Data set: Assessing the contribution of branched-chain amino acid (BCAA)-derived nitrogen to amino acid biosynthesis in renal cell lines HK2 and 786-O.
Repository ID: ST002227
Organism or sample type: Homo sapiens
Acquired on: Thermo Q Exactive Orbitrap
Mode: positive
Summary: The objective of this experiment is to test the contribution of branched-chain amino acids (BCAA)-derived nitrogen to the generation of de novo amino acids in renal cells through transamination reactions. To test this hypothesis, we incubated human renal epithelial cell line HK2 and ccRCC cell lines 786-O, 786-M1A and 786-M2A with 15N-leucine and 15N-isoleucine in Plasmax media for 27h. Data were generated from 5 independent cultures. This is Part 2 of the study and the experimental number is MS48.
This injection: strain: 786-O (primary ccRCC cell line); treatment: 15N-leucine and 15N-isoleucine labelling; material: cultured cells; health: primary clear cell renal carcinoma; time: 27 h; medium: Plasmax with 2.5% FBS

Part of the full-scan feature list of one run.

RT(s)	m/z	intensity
405	722.013	3.2e5
405	114.127	2.4e5
405	125.107	1.2e5
405	302.070	9.7e4
405	212.108	8.8e4
407	343.004	2.5e5
407	164.929	8.4e4
407	449.010	8.4e4
407	167.106	8.0e4
408	502.013	1.4e5
408	483.406	7.7e4
409	98.984	4.4e5
409	102.127	3.3e5
409	396.007	8.7e4
409	526.555	8.6e4
409	346.998	8.6e4
409	312.546	7.8e4
409	659.061	7.8e4
409	230.139	7.7e4
409	584.471	7.5e4
410	101.071	7.8e5
410	724.010	1.8e5
410	165.113	1.2e5
410	132.101	1.1e5
410	451.007	9.6e4
410	306.253	8.7e4
410	394.046	8.5e4
412	162.167	4.4e5
412	162.125	2.0e5
412	506.007	1.5e5
412	232.042	1.5e5
412	212.062	1.1e5
412	365.549	1.1e5
412	337.050	1.0e5
412	612.180	9.8e4
412	229.154	9.1e4
412	189.123	8.0e4
412	300.200	7.8e4
413	716.022	6.1e5
413	339.047	2.2e5
